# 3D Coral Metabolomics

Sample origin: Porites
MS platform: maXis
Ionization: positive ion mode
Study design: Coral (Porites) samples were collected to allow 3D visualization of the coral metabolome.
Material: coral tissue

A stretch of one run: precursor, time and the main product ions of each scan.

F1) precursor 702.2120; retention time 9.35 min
peak_mz,relative abundance
355.0688,1.00
359.0257,0.38
223.0584,0.33
429.0880,0.31
371.0991,0.26
299.0594,0.23
341.0180,0.23
360.0231,0.22
356.0671,0.15
372.1016,0.14
224.0600,0.12
343.2143,0.11
357.0665,0.11
300.0637,0.11
285.0069,0.10
281.0473,0.10
441.2480,0.09
361.0251,0.09
286.0060,0.09
282.0500,0.09
298.0754,0.09
160.0663,0.08
296.8881,0.08
297.0779,0.08
285.0423,0.08
375.0966,0.08
261.1025,0.08
445.1249,0.08
179.1077,0.08
282.0937,0.08
430.0875,0.08
303.0176,0.07
227.0311,0.07
331.0603,0.07
371.1571,0.07
546.3544,0.07

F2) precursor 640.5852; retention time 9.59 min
peak_mz,relative abundance
283.2584,1.00
311.2900,0.51
640.5919,0.24
255.2271,0.22
284.2566,0.19
312.3192,0.16
148.0726,0.15
157.0974,0.14
337.1117,0.14
165.1065,0.14
584.4227,0.14
91.0156,0.13
413.2661,0.13
137.1198,0.13
315.1183,0.13
111.0359,0.13
98.9050,0.12
167.0308,0.12
230.9405,0.12
126.0661,0.12
594.3932,0.12
312.2921,0.11
443.2507,0.11
622.5270,0.11
491.2664,0.11
510.4486,0.11
55.9228,0.11
234.1475,0.11
248.8602,0.11
313.3001,0.11
198.8625,0.11
285.8775,0.11
307.1971,0.11
138.8999,0.10
311.3538,0.10
285.2627,0.10

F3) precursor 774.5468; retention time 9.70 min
peak_mz,relative abundance
774.5490,1.00
256.8185,0.08
432.6907,0.08
97.0452,0.05
147.0399,0.05
532.6277,0.04
156.8705,0.04
222.1229,0.04
434.6782,0.04
211.0566,0.04
488.6522,0.04
545.4067,0.04
127.0298,0.04
351.1740,0.04
371.0912,0.04
162.0898,0.04
442.3383,0.04
270.2367,0.04
557.4030,0.04
165.0467,0.04
547.6420,0.04
293.1832,0.04
705.5670,0.03
548.6054,0.03
259.1690,0.03
417.1745,0.03
611.1318,0.03
283.2581,0.03
678.5170,0.03
225.0926,0.03
237.2144,0.03
288.9406,0.03
460.0635,0.03
601.3041,0.03
322.8102,0.03
365.2026,0.03

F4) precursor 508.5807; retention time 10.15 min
peak_mz,relative abundance
508.5842,1.00
383.1323,0.08
287.1732,0.07
209.0656,0.07
270.3079,0.07
404.0880,0.07
123.0266,0.07
83.0730,0.07
283.1851,0.07
435.2728,0.06
475.7197,0.06
85.0894,0.06
115.0733,0.06
169.0475,0.06
242.2719,0.06
307.1068,0.06
196.8661,0.06
253.2670,0.06
506.5643,0.06
176.0588,0.06
310.3166,0.06
354.7974,0.06
159.1098,0.05
336.8064,0.05
473.3597,0.05
256.2877,0.05
309.1586,0.05
467.3156,0.05
506.9788,0.05
80.9306,0.05
191.0907,0.05
243.0430,0.05
263.1208,0.05
258.8112,0.05
282.7905,0.05
293.9808,0.05

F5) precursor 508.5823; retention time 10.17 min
peak_mz,relative abundance
508.5807,1.00
506.3324,0.07
319.1433,0.07
378.4461,0.07
431.4405,0.07
168.0872,0.07
242.2748,0.06
135.0627,0.06
242.8365,0.06
318.7918,0.06
181.0927,0.06
439.1380,0.06
365.4196,0.06
423.2179,0.06
133.0807,0.05
440.2384,0.05
359.0672,0.05
193.0687,0.05
312.1014,0.05
478.2765,0.05
429.2755,0.05
107.0727,0.05
461.6515,0.05
194.1863,0.05
283.2551,0.05
319.0013,0.05
219.0143,0.05
241.1406,0.05
282.2790,0.05
185.8886,0.04
256.3024,0.04
282.3070,0.04
379.7969,0.04
505.4220,0.04
160.0690,0.04
243.8430,0.04

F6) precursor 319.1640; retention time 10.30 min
peak_mz,relative abundance
319.1618,1.00
278.1379,0.35
213.1080,0.24
278.1859,0.16
237.1117,0.13
234.0776,0.13
218.9114,0.11
151.0666,0.11
198.0839,0.11
213.0074,0.11
279.1416,0.10
304.1006,0.10
303.1411,0.09
249.1062,0.09
302.1313,0.09
187.0939,0.08
197.9497,0.08
236.1028,0.08
236.1381,0.07
261.1251,0.06
216.1027,0.06
281.1412,0.04

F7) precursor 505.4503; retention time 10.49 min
peak_mz,relative abundance
122.1000,1.00
333.1653,0.98
270.8053,0.85
233.0215,0.79
442.8407,0.79
502.3832,0.77
341.1480,0.74
124.0806,0.73
338.3324,0.69
363.8026,0.69
503.3647,0.69
200.9706,0.66
103.9949,0.60
111.0694,0.60
137.0453,0.59
329.0021,0.59
499.7268,0.59
225.1108,0.58
249.1582,0.56
358.2315,0.55
449.3611,0.55
453.7880,0.55
458.2793,0.55
193.0743,0.54
362.1552,0.54
375.1991,0.54
449.2852,0.54
138.0946,0.52
152.0063,0.51
270.3115,0.51
196.8632,0.49
206.1182,0.49
402.2078,0.49
258.0792,0.46
298.3424,0.46
245.0148,0.45

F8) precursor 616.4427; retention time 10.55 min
peak_mz,relative abundance
558.4843,1.00
559.4849,0.26
560.4915,0.09
80.9318,0.07
334.0613,0.06
614.4801,0.04
118.0845,0.03
130.1497,0.03
372.2447,0.03
124.9255,0.03
490.2964,0.03
528.0035,0.03
123.0704,0.03
206.8861,0.03
404.6703,0.03

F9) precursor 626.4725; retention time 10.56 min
peak_mz,relative abundance
558.4855,1.00
559.4878,0.55
560.4859,0.14
242.2773,0.07
80.9321,0.07
250.2162,0.06
208.1003,0.06
557.9561,0.06
195.0538,0.05
370.3333,0.05
337.2407,0.05
484.4291,0.05
90.9604,0.05
210.0847,0.05
250.0307,0.05
508.2043,0.05
557.9233,0.05
556.1592,0.05
295.1023,0.05
399.2827,0.05
281.2506,0.05
262.2468,0.05
135.1132,0.04
298.2798,0.04
479.3236,0.04
263.2457,0.04
299.3004,0.04
594.2949,0.04
358.3209,0.04
527.3414,0.04
424.3054,0.04
558.8909,0.04
152.1114,0.04
313.1973,0.04
558.3365,0.04
571.4993,0.04

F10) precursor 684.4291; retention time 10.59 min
peak_mz,relative abundance
558.4852,1.00
559.4916,0.42
117.0802,0.11
137.0476,0.09
161.1699,0.09
558.5867,0.08
496.3195,0.08
561.4891,0.07
616.4411,0.07
115.0596,0.07
622.4969,0.07
541.4728,0.07
557.0862,0.07
601.4702,0.07
189.1060,0.06
369.1147,0.06
212.0972,0.06
545.0125,0.06
557.4408,0.06
150.0907,0.06
343.1738,0.06
389.2375,0.06
559.5608,0.06
235.9364,0.06
256.1251,0.06
419.2439,0.06
262.2505,0.05
666.6295,0.05
209.1257,0.05
400.2883,0.05
681.5199,0.05
682.6609,0.05
412.2037,0.05
587.5261,0.05
217.1003,0.05
532.6371,0.05

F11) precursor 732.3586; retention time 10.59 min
peak_mz,relative abundance
558.4860,1.00
559.4907,0.28
558.5499,0.14
223.1315,0.10
127.0815,0.09
196.8639,0.09
145.0723,0.09
185.0898,0.09
199.0811,0.09
622.4077,0.09
193.1045,0.08
101.0538,0.08
123.0728,0.08
262.2505,0.08
233.1659,0.08
398.2704,0.08
555.2699,0.08
664.4602,0.08
216.8689,0.08
555.5416,0.08
125.0835,0.07
425.3223,0.07
605.4940,0.07
179.0997,0.07
297.9578,0.07
496.0450,0.07
518.5056,0.07
166.0930,0.07
591.3677,0.07
155.9482,0.07
560.4836,0.07
711.5996,0.07
283.2650,0.07
689.4399,0.07
265.3112,0.06
201.0748,0.06

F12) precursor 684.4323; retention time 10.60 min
peak_mz,relative abundance
558.4853,1.00
559.4883,0.55
495.2698,0.12
118.1172,0.10
560.4942,0.09
137.0965,0.08
91.9683,0.08
240.1414,0.08
183.0535,0.07
623.4995,0.07
333.1943,0.07
322.1690,0.07
559.5692,0.07
251.1263,0.07
117.0793,0.07
402.2994,0.07
199.1991,0.06
263.1238,0.06
664.4462,0.06
349.2668,0.06
331.2703,0.06
335.1239,0.06
82.9281,0.06
115.0604,0.06
267.1635,0.06
277.2318,0.06
334.3274,0.06
323.3082,0.06
389.2556,0.06
124.0385,0.05
184.0528,0.05
681.2285,0.05
682.3335,0.05
331.3318,0.05
393.2365,0.05
679.4708,0.05

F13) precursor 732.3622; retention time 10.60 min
peak_mz,relative abundance
558.4858,1.00
559.4926,0.37
233.1599,0.10
454.2200,0.08
198.8563,0.07
109.0899,0.07
100.0451,0.07
558.5680,0.07
152.0872,0.06
167.0964,0.06
728.5443,0.06
310.1658,0.06
633.4412,0.06
314.7796,0.06
320.1491,0.06
354.2618,0.06
535.6282,0.06
196.8560,0.06
273.8528,0.06
505.3326,0.06
140.0593,0.06
367.1658,0.06
443.3093,0.06
421.2164,0.06
616.4464,0.06
701.5078,0.06
728.4874,0.06
548.2615,0.06
295.1508,0.06
390.1206,0.06
187.1048,0.06
196.0718,0.06
563.9933,0.06
211.1228,0.05
729.5693,0.05
193.0908,0.05

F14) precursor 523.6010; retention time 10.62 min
peak_mz,relative abundance
523.5999,1.00
264.2603,0.13
270.3166,0.08
88.0341,0.07
299.3426,0.06
281.0981,0.06
159.0746,0.06
109.0563,0.06
381.2319,0.06
218.1915,0.05
132.0919,0.05
231.0854,0.05
463.3747,0.05
257.2624,0.05
269.1592,0.05
124.0741,0.05
97.1011,0.05
209.1490,0.05
233.0357,0.05
447.5343,0.05
508.4972,0.05
205.0979,0.05
298.3443,0.05
445.6607,0.05
520.2867,0.05
521.3891,0.05
216.1379,0.05
395.1984,0.05
330.1318,0.05
375.8790,0.05
175.0262,0.04
191.1016,0.04
179.0627,0.04
408.1099,0.04
148.0085,0.04
233.0144,0.04

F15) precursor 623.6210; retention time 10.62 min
peak_mz,relative abundance
558.4851,1.00
393.2289,0.22
113.0456,0.18
107.9550,0.18
87.0296,0.18
139.0659,0.18
254.0490,0.17
127.0704,0.16
558.1786,0.16
180.0616,0.16
289.2487,0.16
184.8818,0.15
559.4893,0.15
371.2838,0.15
407.2991,0.15
161.1222,0.14
233.0191,0.14
142.9278,0.14
338.1112,0.14
255.2258,0.13
529.2117,0.13
310.3096,0.13
363.1400,0.13
425.2121,0.13
427.0792,0.13
620.4907,0.13
420.3522,0.12
412.3495,0.12
256.8269,0.12
353.2451,0.12
371.2455,0.12
221.1112,0.12
255.1179,0.12
450.1117,0.12
527.3019,0.12
268.0612,0.11

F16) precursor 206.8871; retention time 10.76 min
peak_mz,relative abundance
150.0571,1.00
124.0753,0.36
151.0672,0.29
148.0797,0.22
132.0439,0.18
121.0653,0.15
125.1192,0.14
190.1190,0.14
166.0888,0.14
147.0813,0.14
115.0455,0.13
122.0592,0.13
151.0886,0.13
132.0599,0.13
177.0889,0.13
110.0451,0.12
126.0527,0.12
106.0527,0.11
188.1096,0.11
147.0474,0.11
162.1178,0.11
107.0480,0.10
163.1141,0.10
126.9628,0.10
150.1264,0.10
56.0166,0.10
149.1133,0.10
165.1062,0.09
192.0976,0.09
149.0478,0.08
205.1234,0.08
94.0564,0.08
168.0537,0.08
46.0600,0.07
104.0476,0.07
137.0826,0.07

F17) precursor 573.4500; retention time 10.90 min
peak_mz,relative abundance
573.4489,1.00
256.8141,0.18
541.2740,0.15
421.2367,0.14
164.1058,0.14
399.1930,0.14
227.0056,0.14
391.2718,0.13
523.6196,0.13
297.1555,0.13
135.1042,0.13
227.0566,0.12
296.3268,0.12
308.9766,0.12
206.8866,0.12
216.9158,0.12
322.1262,0.12
209.0970,0.11
267.0822,0.11
343.2383,0.11
515.3962,0.11
198.8513,0.11
254.0487,0.11
423.2178,0.11
208.8758,0.11
346.9959,0.11
566.2946,0.11
243.2318,0.11
283.3052,0.10
459.2328,0.10
261.0673,0.10
311.1433,0.10
173.9809,0.10
225.8719,0.10
263.0786,0.10
267.1342,0.10

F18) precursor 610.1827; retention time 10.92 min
peak_mz,relative abundance
355.0670,1.00
299.0580,0.60
239.0907,0.54
221.0775,0.46
285.0071,0.36
357.0636,0.27
240.0875,0.24
266.9954,0.24
149.0363,0.23
356.0688,0.22
167.0490,0.17
418.9872,0.16
281.0480,0.16
300.0603,0.13
287.0006,0.13
301.0541,0.12
489.0549,0.12
282.0497,0.10
374.0770,0.10
241.0831,0.10
304.0134,0.10
222.0773,0.10
400.9808,0.10
284.0360,0.10
344.9722,0.10
147.0604,0.10
223.0815,0.10
358.0736,0.08
267.9922,0.08
341.0169,0.08
490.0533,0.08
415.0296,0.07
227.0592,0.07
334.1487,0.07
608.5150,0.07
131.0745,0.07

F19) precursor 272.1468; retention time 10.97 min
peak_mz,relative abundance
148.0786,1.00
230.1331,0.52
172.0774,0.21
149.0834,0.14
213.1440,0.13
230.1647,0.13
190.0862,0.13
173.0881,0.12
121.0726,0.12
58.9364,0.12
149.0591,0.12
94.0507,0.12
89.1119,0.11
119.0504,0.11
231.1186,0.11
170.0622,0.11
130.0639,0.11
133.0694,0.11
156.0602,0.11
174.1122,0.10
131.0334,0.10
168.0770,0.10
186.0650,0.10
189.0843,0.10
173.0593,0.10
189.1031,0.10
148.1101,0.09
137.0641,0.08
150.0617,0.08
157.0726,0.08
45.9387,0.08
187.1131,0.08
214.1058,0.08
201.1286,0.08
140.8770,0.07
213.0917,0.07

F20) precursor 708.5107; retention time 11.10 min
peak_mz,relative abundance
607.3907,1.00
551.3248,0.78
663.4535,0.55
495.2663,0.48
552.3295,0.39
664.4510,0.35
608.3948,0.25
496.2672,0.16
553.3358,0.12
469.5385,0.10
439.1980,0.09
237.1008,0.09
421.2178,0.08
147.0073,0.08
131.0654,0.07
370.9917,0.07
245.9205,0.07
440.2011,0.07
254.8219,0.07
367.8205,0.07
224.0884,0.07
380.7380,0.07
137.0474,0.07
341.7900,0.07
606.7557,0.07
668.5853,0.07
357.1743,0.07
663.5813,0.07
608.4572,0.07
297.1343,0.06
385.2000,0.06
610.4532,0.06
670.2928,0.06
270.2423,0.06
641.4297,0.06
498.2914,0.06

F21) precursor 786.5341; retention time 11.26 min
peak_mz,relative abundance
124.0768,1.00
256.8128,0.21
412.2682,0.12
550.6188,0.12
419.9116,0.11
491.3454,0.11
193.0713,0.10
126.0727,0.10
314.7758,0.10
401.4305,0.10
218.9142,0.10
586.5143,0.10
426.1835,0.10
425.1459,0.10
409.2144,0.09
609.4624,0.09
158.9766,0.09
225.2030,0.09
87.0351,0.09
501.9151,0.09
215.1334,0.09
287.0043,0.09
459.7130,0.09
461.6982,0.09
203.1293,0.09
370.1618,0.09
125.0791,0.08
164.9140,0.08
289.1570,0.08
348.8571,0.08
368.0536,0.08
200.8493,0.08
210.1244,0.08
463.6907,0.08
109.0670,0.08
123.9145,0.08

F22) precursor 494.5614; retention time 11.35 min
peak_mz,relative abundance
494.5608,1.00
270.3148,0.23
196.8632,0.19
157.0824,0.16
146.1063,0.15
285.1217,0.15
207.1298,0.14
306.1354,0.14
88.0826,0.14
270.2672,0.14
311.8205,0.13
335.2086,0.13
188.0224,0.12
243.2815,0.12
140.0593,0.12
195.9605,0.12
256.2684,0.12
351.2004,0.11
380.2503,0.11
162.0039,0.11
179.0865,0.11
293.1291,0.11
465.2848,0.11
346.3224,0.11
110.1244,0.11
155.0262,0.11
351.1744,0.11
313.0222,0.10
345.0547,0.10
429.2714,0.10
123.0265,0.10
459.8083,0.10
333.0927,0.10
235.1128,0.09
181.9444,0.09
240.2370,0.09

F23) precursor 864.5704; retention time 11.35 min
peak_mz,relative abundance
806.6157,1.00
807.6153,0.29
808.5966,0.16
806.7024,0.14
140.0571,0.13
488.6616,0.12
269.1166,0.11
351.1632,0.11
809.6328,0.11
596.6052,0.11
589.4698,0.10
808.2645,0.10
540.6454,0.10
666.5316,0.10
350.9437,0.09
430.6898,0.09
288.0225,0.09
358.9542,0.09
585.0957,0.09
749.6221,0.09
571.3297,0.09
161.0792,0.09
200.0895,0.09
292.2279,0.09
380.7738,0.09
427.1981,0.09
808.6165,0.09
85.0361,0.08
207.1155,0.08
291.1686,0.08
316.7719,0.08
521.7701,0.08
734.5143,0.08
782.4549,0.08
428.6826,0.08
721.3851,0.08

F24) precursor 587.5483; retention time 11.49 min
peak_mz,relative abundance
587.5471,1.00
176.0611,0.23
459.3129,0.19
529.3161,0.17
75.0735,0.17
233.0748,0.17
350.9990,0.17
150.0834,0.16
183.1045,0.15
585.5425,0.15
120.9864,0.15
266.9619,0.15
491.2881,0.15
256.8141,0.15
95.0403,0.14
133.0967,0.14
211.0389,0.14
147.0665,0.14
180.0934,0.14
82.9280,0.14
220.9543,0.14
123.0286,0.13
239.0212,0.13
78.0430,0.13
208.8871,0.13
237.1073,0.12
279.1580,0.12
228.9896,0.12
147.9889,0.12
254.8191,0.12
366.4080,0.12
430.6890,0.12
459.2771,0.12
138.8993,0.11
332.1969,0.11
440.3548,0.11

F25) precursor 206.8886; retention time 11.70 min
peak_mz,relative abundance
150.0575,1.00
124.0749,0.38
205.1406,0.25
148.0797,0.20
150.0788,0.15
152.0849,0.15
107.0767,0.14
121.0763,0.14
124.1073,0.14
189.0950,0.13
177.1287,0.12
144.1569,0.12
167.1094,0.12
130.0504,0.12
109.0630,0.11
164.1034,0.11
134.0735,0.11
205.1058,0.11
105.0438,0.10
109.0298,0.10
121.1004,0.10
107.0479,0.10
188.1234,0.10
93.0584,0.10
79.0440,0.09
166.0882,0.09
125.0726,0.09
135.0929,0.09
149.0989,0.09
165.0828,0.09
130.0164,0.08
147.0475,0.08
149.0528,0.08
190.1273,0.08
108.9613,0.05

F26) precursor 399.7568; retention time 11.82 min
peak_mz,relative abundance
254.8221,1.00
196.8577,0.70
311.2920,0.70
397.2562,0.69
243.0958,0.67
194.2059,0.63
239.0463,0.63
259.2272,0.63
342.0889,0.63
96.9127,0.62
138.8985,0.62
88.9337,0.61
343.2112,0.61
100.0631,0.59
80.9342,0.58
107.9530,0.58
210.9180,0.56
273.1463,0.55
217.0713,0.54
261.0837,0.54
354.0677,0.54
198.8515,0.53
103.0281,0.51
259.1248,0.49
329.1467,0.48
197.0726,0.47
113.0520,0.46
295.1512,0.46
352.2224,0.46
357.2731,0.46
156.1248,0.45
197.0140,0.45
273.0609,0.45
283.2671,0.45
318.9910,0.45
325.1162,0.45

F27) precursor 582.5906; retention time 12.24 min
peak_mz,relative abundance
282.2728,1.00
299.3012,0.48
300.3015,0.31
281.2918,0.25
206.8887,0.19
283.2758,0.16
337.1389,0.16
579.4867,0.15
580.4926,0.14
196.8666,0.13
344.8290,0.13
348.9409,0.13
161.0159,0.13
255.2476,0.12
577.7662,0.12
165.0773,0.12
233.0170,0.11
253.9249,0.11
175.0211,0.11
212.0710,0.11
220.9542,0.11
175.0022,0.10
258.8075,0.10
123.1168,0.10
281.2009,0.10
288.1504,0.10
551.3138,0.10
323.0220,0.10
350.9579,0.10
569.2639,0.10
203.2539,0.10
299.3420,0.10
193.9866,0.09
216.9156,0.09
310.3335,0.09
323.1435,0.09

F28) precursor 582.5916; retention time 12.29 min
peak_mz,relative abundance
282.2753,1.00
299.3007,0.43
580.5020,0.21
281.2924,0.15
283.2783,0.15
163.1343,0.14
216.9130,0.14
448.0137,0.14
283.1247,0.13
309.1060,0.13
80.9377,0.12
300.3080,0.12
538.5492,0.12
96.0646,0.11
213.0075,0.11
327.1874,0.11
371.1802,0.11
175.0236,0.11
254.8194,0.10
295.0519,0.10
457.3097,0.10
138.8982,0.10
147.9988,0.10
527.2835,0.10
579.3737,0.10
123.0310,0.10
537.5333,0.10
227.0567,0.09
105.0580,0.09
196.8610,0.09
138.9159,0.09
282.9442,0.09
243.1979,0.09
431.3457,0.09
204.0514,0.09
257.9898,0.08

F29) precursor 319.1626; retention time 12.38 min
peak_mz,relative abundance
319.1651,1.00
213.1066,0.38
212.0999,0.22
237.1063,0.17
302.1342,0.15
223.1134,0.15
214.1057,0.14
198.1004,0.14
278.1341,0.14
97.0549,0.13
260.1426,0.13
277.1154,0.13
240.1149,0.13
238.0876,0.13
238.1140,0.12
263.1201,0.12
96.9218,0.12
234.1197,0.12
219.1228,0.12
138.8945,0.12
290.1445,0.11
133.0828,0.11
317.2102,0.11
121.0082,0.10
251.1227,0.10
260.1041,0.10
216.0906,0.10
240.0855,0.10
262.1070,0.09
171.1160,0.09
210.1155,0.09
190.9171,0.07
279.1378,0.07
184.8786,0.05

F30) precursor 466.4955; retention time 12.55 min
peak_mz,relative abundance
466.4986,1.00
242.2425,0.19
295.1439,0.16
268.2986,0.16
141.1554,0.12
122.0098,0.12
90.9606,0.11
324.1630,0.11
110.0868,0.11
204.0797,0.11
214.2090,0.11
342.7542,0.11
406.7292,0.11
264.9067,0.10
123.0331,0.10
80.9341,0.10
258.2867,0.10
293.1358,0.10
254.0519,0.10
300.9920,0.10
407.2265,0.10
449.2513,0.09
464.1662,0.09
135.0141,0.09
321.1635,0.09
422.4779,0.09
177.0042,0.09
202.7613,0.09
240.8566,0.09
324.9509,0.09
231.0913,0.09
243.2720,0.08
295.0893,0.08
328.1804,0.08
203.9207,0.08
204.0541,0.08

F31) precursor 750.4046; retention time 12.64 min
peak_mz,relative abundance
709.3812,1.00
711.3765,0.51
710.3815,0.46
254.8193,0.15
510.5663,0.15
712.3823,0.14
428.7057,0.10
256.8510,0.09
750.3980,0.09
371.2183,0.08
215.1364,0.08
198.8569,0.08
341.0414,0.08
557.0234,0.07
491.2178,0.07
313.0080,0.07
315.1112,0.07
156.9504,0.07
223.8865,0.07
711.4765,0.07
198.0140,0.07
746.5934,0.07
404.8232,0.06
694.5123,0.06
295.0005,0.06
511.5490,0.06
390.7844,0.06
290.9311,0.06
303.1375,0.06
305.1552,0.06
711.2340,0.06
339.7907,0.05
401.7254,0.05
218.9109,0.05
256.8165,0.05
384.7561,0.05

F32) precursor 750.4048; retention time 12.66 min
peak_mz,relative abundance
709.3801,1.00
711.3814,0.62
710.3849,0.33
712.3796,0.22
158.9565,0.14
510.5577,0.08
710.4562,0.07
256.8113,0.07
713.3804,0.06
614.5385,0.06
374.7344,0.06
274.8831,0.06
114.1281,0.06
233.0686,0.06
347.0252,0.06
229.9471,0.05
260.8229,0.05
287.9951,0.05
432.6960,0.05
497.7284,0.05
445.3619,0.05
384.9468,0.05
655.8690,0.05
339.1311,0.05
348.9312,0.05
503.0332,0.05
322.8183,0.05
336.8944,0.05
372.7208,0.05
511.5655,0.05
147.0038,0.04
283.8271,0.04
710.5462,0.04
137.0871,0.04
457.2643,0.04
413.0069,0.04

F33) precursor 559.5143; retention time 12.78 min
peak_mz,relative abundance
559.5152,1.00
387.2005,0.20
205.0804,0.17
557.4464,0.16
165.0544,0.16
82.9280,0.15
104.0008,0.14
192.9414,0.13
96.9120,0.13
175.0312,0.13
216.9194,0.13
226.9545,0.13
425.2113,0.13
318.1671,0.13
448.2697,0.12
122.9669,0.12
401.9561,0.12
165.9136,0.12
198.9857,0.12
208.8813,0.12
317.9898,0.12
383.0770,0.12
258.8165,0.11
162.9870,0.11
311.8973,0.11
179.0969,0.11
197.1084,0.11
443.0619,0.11
211.0330,0.11
242.9309,0.11
385.1692,0.11
309.2139,0.10
288.1301,0.10
160.0839,0.10
230.9732,0.10
420.8692,0.10

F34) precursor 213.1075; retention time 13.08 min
peak_mz,relative abundance
213.1085,1.00
173.0876,0.56
146.0724,0.47
145.0666,0.44
198.0859,0.33
131.0506,0.21
104.0404,0.14
96.0237,0.14
129.0365,0.14
132.0612,0.13
188.1095,0.12
133.0632,0.12
196.0780,0.12
172.0800,0.12
92.0351,0.12
113.1005,0.12
197.0779,0.12
82.0504,0.11
156.0552,0.11
174.0943,0.11
200.1035,0.11
119.0524,0.11
172.1059,0.11
186.1000,0.11
100.1207,0.10
175.1024,0.10
134.0572,0.10
135.0488,0.10
171.0720,0.10
95.0578,0.10
184.0770,0.10
72.0705,0.09
147.0208,0.09
95.0927,0.09
200.9508,0.08
47.0764,0.08

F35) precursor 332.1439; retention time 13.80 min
peak_mz,relative abundance
149.0503,1.00
105.0213,0.82
140.9969,0.12
106.0272,0.12
84.9516,0.11
295.8883,0.11
222.9292,0.11
227.0561,0.10
107.0230,0.10
229.0705,0.09
95.0712,0.09
314.8882,0.09
136.9798,0.08
188.9143,0.08
149.9711,0.08
150.8049,0.07
206.9633,0.07
186.8217,0.06
215.1331,0.06
285.8969,0.06
256.9397,0.06
127.9950,0.04
